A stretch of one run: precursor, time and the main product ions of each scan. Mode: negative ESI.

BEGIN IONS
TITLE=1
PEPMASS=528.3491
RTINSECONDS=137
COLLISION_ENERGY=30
59.014 13
251.200 48
303.227 13
331.257 9
331.270 13
332.256 13
332.278 9
427.248 5
427.276 100
469.284 10
END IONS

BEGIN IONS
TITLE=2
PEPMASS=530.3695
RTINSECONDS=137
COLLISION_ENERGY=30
59.014 58
253.215 44
429.286 100
END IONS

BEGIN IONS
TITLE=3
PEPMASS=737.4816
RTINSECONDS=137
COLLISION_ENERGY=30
259.242 21
303.229 96
304.230 100
450.300 9
451.272 6
451.308 14
682.488 12
737.483 66
END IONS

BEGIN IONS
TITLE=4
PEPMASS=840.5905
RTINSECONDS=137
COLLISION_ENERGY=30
303.233 3
766.550 100
780.593 16
790.532 4
840.596 11
END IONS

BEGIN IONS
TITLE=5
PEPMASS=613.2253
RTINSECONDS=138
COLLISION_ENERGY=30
522.192 1
537.214 7
537.325 1
540.212 1
541.206 1
581.207 5
613.232 100
END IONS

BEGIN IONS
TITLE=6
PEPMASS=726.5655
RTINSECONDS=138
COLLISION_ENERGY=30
277.211 13
279.235 13
281.255 10
303.230 31
304.236 74
305.241 100
306.250 18
307.252 25
437.287 19
439.272 13
439.289 17
440.295 8
440.316 21
END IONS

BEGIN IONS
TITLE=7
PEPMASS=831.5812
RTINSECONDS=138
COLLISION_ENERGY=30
61.989 7
709.500 7
710.503 11
710.533 6
711.519 8
711.558 5
754.546 6
754.579 11
756.568 10
757.592 100
769.557 11
769.594 14
781.591 46
831.571 56
END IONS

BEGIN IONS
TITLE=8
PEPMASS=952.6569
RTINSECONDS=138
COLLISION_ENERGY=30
722.470 23
722.509 92
723.500 23
725.528 46
750.528 39
778.550 40
778.582 100
778.599 16
794.553 32
893.494 26
934.662 26
952.647 40
END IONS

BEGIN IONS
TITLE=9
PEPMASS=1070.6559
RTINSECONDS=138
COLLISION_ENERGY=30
721.474 7
722.502 100
722.558 13
END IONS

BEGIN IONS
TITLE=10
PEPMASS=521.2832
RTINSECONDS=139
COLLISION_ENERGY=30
153.002 2
293.246 100
521.279 94
END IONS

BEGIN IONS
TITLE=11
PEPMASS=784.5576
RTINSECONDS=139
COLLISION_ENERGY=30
255.236 8
283.248 10
327.228 19
474.324 4
721.471 4
721.508 1
722.489 1
722.521 3
724.533 6
766.460 6
766.505 5
766.557 6
784.552 100
END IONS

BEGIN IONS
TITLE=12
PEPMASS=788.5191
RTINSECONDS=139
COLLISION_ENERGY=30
281.243 15
327.220 3
327.234 1
506.271 6
524.278 3
714.504 10
725.553 3
738.503 14
788.510 100
END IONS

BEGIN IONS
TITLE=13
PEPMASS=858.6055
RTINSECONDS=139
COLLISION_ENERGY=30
255.229 2
327.230 18
739.514 5
752.554 38
784.568 100
858.606 18
END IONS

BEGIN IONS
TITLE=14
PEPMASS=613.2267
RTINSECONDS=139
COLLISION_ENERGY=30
522.189 1
537.208 12
537.260 1
540.204 1
541.203 1
581.187 1
581.205 4
611.257 1
613.234 100
END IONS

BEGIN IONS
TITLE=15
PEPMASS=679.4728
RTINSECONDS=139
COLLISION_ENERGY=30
377.242 60
377.264 7
395.243 22
395.265 7
613.204 7
613.225 44
613.253 9
679.467 100
END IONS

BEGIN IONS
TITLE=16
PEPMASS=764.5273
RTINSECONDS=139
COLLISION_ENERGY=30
281.243 1
281.250 1
301.220 5
303.231 6
317.208 1
464.310 1
682.480 3
690.511 6
754.554 4
754.584 1
762.104 1
764.532 100
END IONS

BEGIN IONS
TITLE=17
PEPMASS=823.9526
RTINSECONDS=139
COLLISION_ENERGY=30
301.216 2
750.542 100
END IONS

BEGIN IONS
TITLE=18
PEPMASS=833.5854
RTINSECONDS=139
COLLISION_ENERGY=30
301.215 10
712.540 4
713.534 5
750.541 100
750.584 10
751.550 4
756.587 6
759.572 51
759.613 29
771.617 6
781.598 9
801.529 5
824.556 5
824.599 11
END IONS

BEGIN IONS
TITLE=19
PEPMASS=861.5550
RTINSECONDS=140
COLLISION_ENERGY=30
61.992 16
328.231 10
722.519 11
740.504 39
740.535 14
759.561 28
773.510 18
785.582 12
787.544 30
787.583 100
799.602 20
809.632 20
829.579 12
861.561 86
END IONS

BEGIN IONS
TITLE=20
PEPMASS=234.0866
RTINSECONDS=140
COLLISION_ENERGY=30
234.161 100
END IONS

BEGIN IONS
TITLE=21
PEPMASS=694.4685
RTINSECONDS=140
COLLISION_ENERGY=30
275.197 22
408.239 11
694.478 100
END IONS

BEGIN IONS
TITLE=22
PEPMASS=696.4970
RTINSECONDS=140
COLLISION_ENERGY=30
255.236 3
277.219 20
696.505 100
END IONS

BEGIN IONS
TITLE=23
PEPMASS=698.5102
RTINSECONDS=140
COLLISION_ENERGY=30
279.227 25
698.500 100
END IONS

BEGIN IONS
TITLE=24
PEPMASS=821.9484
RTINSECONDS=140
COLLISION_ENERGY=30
255.248 17
700.501 28
738.479 21
738.513 100
747.565 54
752.565 32
752.670 29
END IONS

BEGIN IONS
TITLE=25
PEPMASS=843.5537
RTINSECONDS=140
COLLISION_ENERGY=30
722.482 3
723.489 3
766.535 4
768.538 6
769.553 100
781.572 7
793.553 2
843.557 5
END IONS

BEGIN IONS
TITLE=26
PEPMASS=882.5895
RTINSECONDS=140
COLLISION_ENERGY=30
331.264 2
729.499 2
737.458 2
752.525 3
769.537 4
790.529 2
790.562 2
808.528 3
808.619 100
END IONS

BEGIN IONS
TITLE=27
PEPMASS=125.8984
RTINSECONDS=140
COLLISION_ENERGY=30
42.000 100
125.901 55
END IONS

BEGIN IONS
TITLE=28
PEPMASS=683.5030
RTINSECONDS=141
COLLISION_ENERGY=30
102.054 1
279.229 6
377.218 3
377.234 3
377.247 12
403.244 3
527.267 3
681.308 4
683.501 100
END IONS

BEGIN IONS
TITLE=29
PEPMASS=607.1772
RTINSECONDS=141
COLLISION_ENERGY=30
492.349 3
503.147 9
505.184 4
531.163 100
547.333 3
563.196 5
580.359 2
607.185 4
END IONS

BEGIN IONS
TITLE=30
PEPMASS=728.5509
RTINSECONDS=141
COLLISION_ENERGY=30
279.227 24
728.545 100
END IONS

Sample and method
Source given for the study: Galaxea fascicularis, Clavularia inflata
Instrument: ABI Sciex 6600 TripleTOF
Preparation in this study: Frozen holobiont ground, extracted with methanol/acetonitrile/water (2:2:1), dried, reconstituted in acetonitrile/water; HILIC (BEH Amide) LC-MS/MS on TripleTOF 6600, IDA, positive and negative modes.
Sample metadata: method: HILIC, negative mode; treatment: heat stress (33 °C); material: whole coral holobiont; time: 72 h
Title: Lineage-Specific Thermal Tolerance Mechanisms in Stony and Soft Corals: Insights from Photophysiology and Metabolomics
